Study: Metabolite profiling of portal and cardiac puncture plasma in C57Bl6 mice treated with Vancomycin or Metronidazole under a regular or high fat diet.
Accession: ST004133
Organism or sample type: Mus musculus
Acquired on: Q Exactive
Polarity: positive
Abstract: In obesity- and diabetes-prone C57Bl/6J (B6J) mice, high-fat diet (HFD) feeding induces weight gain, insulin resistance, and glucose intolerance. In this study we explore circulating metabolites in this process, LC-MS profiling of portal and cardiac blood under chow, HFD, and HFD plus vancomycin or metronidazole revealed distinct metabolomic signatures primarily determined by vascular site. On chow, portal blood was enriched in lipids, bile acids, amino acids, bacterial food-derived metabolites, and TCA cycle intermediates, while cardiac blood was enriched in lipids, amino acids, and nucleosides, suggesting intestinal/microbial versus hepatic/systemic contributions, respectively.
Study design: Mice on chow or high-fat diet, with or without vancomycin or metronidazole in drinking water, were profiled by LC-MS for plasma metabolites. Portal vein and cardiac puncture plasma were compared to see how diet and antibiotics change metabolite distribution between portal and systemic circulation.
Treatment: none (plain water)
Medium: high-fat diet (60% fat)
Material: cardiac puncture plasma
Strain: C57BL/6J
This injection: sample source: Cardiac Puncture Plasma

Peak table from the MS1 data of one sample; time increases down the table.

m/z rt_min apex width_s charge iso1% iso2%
141.054 1.89 1.6e6 4 - - -
225.111 1.89 1.2e6 5 1 19 -
600.206 1.89 6.7e5 3 1 26 -
440.309 1.89 5.6e5 2 1 45 -
220.059 1.89 5.2e5 2 - - -
121.064 1.89 4.4e5 3 - - -
419.225 1.89 3.6e5 2 - - -
347.204 1.89 3.4e5 3 - - -
205.121 1.89 2.9e5 3 - - -
223.987 1.89 2.7e5 19 - - -
326.119 1.89 2.5e5 5 - - -
431.225 1.89 2.3e5 3 - - -
605.162 1.89 2.1e5 2 - - -
223.975 1.89 2.0e5 3 - - -
266.231 1.89 2.0e5 2 - - -
627.239 1.89 2.0e5 4 - - -
197.080 1.89 1.9e5 2 - - -
376.209 1.90 2.2e6 2 1 27 -
285.167 1.90 1.6e6 3 1 19 47
361.173 1.90 1.5e6 5 1 30 -
249.204 1.90 8.9e5 2 - - -
137.095 1.90 7.9e5 8 - - -
358.146 1.90 7.4e5 3 - - -
267.118 1.90 6.0e5 3 - - -
366.209 1.90 5.7e5 3 - - -
149.059 1.90 5.6e5 3 - - -
237.110 1.90 3.9e5 3 - - -
387.199 1.90 3.7e5 3 - - -
180.068 1.90 3.0e5 2 - - -
333.188 1.90 2.8e5 3 - - -
228.085 1.90 2.0e5 2 - - -
359.157 1.90 1.9e5 2 - - -
349.183 1.90 1.9e5 2 - - -
158.153 1.90 2.6e6 2 1 9 -
336.308 1.90 2.4e6 2 1 18 -
319.282 1.90 1.5e6 2 1 16 -
256.116 1.90 1.0e6 3 1 9 -
100.075 1.90 8.3e5 3 - - -
219.121 1.90 6.3e5 4 - - -
224.090 1.90 5.9e5 3 - - -
261.204 1.90 5.1e5 3 - - -
71.085 1.90 4.8e5 2 - - -
258.205 1.90 4.4e5 4 - - -
303.178 1.90 3.2e5 4 - - -
457.180 1.90 3.2e5 2 - - -
405.209 1.90 2.8e5 1 - - -
256.262 1.90 2.4e5 2 - - -
441.245 1.90 2.4e5 4 - - -
118.086 1.90 2.4e5 2 - - -
599.245 1.90 2.1e5 2 - - -
115.038 1.90 2.1e5 3 - - -
427.230 1.90 2.1e5 3 - - -
265.178 1.90 1.8e5 2 - - -
473.271 1.90 1.8e5 3 - - -
219.100 1.90 1.7e5 2 - - -
209.077 1.91 2.3e6 2 1 11 -
318.225 1.91 1.9e6 2 1 19 -
393.162 1.91 4.9e5 2 - - -
228.122 1.91 4.0e5 4 - - -
359.204 1.91 4.0e5 4 - - -
127.111 1.91 3.9e5 3 - - -
371.121 1.91 3.8e5 2 - - -
260.148 1.91 3.7e5 4 - - -
401.250 1.91 3.6e5 2 - - -
172.132 1.91 3.1e5 6 - - -
647.153 1.91 3.0e5 1 - - -
448.230 1.91 3.0e5 3 - - -
297.204 1.91 2.6e5 2 - - -
413.214 1.91 2.1e5 2 - - -
320.204 1.91 1.8e5 2 - - -
95.085 1.91 1.8e6 2 - - -
105.069 1.91 1.1e6 2 - - -
313.160 1.91 8.2e5 3 - - -
237.147 1.91 8.1e5 3 1 20 -
81.069 1.91 7.8e5 3 - - -
118.064 1.91 7.1e5 7 - - -
133.064 1.91 6.9e5 2 - - -
346.166 1.91 5.2e5 2 - - -
210.111 1.91 5.2e5 2 - - -
191.106 1.91 3.8e5 4 - - -
149.095 1.91 3.6e5 4 - - -
631.271 1.91 3.6e5 3 1 58 -
387.235 1.91 3.4e5 2 - - -
181.121 1.91 3.0e5 5 - - -
109.064 1.91 3.0e5 6 - - -
513.160 1.91 2.1e5 1 - - -
101.023 1.91 2.1e5 3 - - -
368.313 1.91 1.9e5 2 - - -
414.171 1.92 1.2e6 2 1 23 -
432.182 1.92 1.1e6 2 - - -
125.059 1.92 8.2e5 2 - - -
79.054 1.92 5.0e5 2 - - -
422.381 1.92 4.3e5 2 - - -
97.064 1.92 4.3e5 3 - - -
211.095 1.92 3.5e5 5 - - -
299.145 1.92 2.7e5 3 - - -
178.085 1.92 2.2e5 4 - - -
229.106 1.92 2.2e5 3 - - -
336.323 1.92 1.7e6 2 1 24 -
155.069 1.92 1.6e6 6 1 13 -
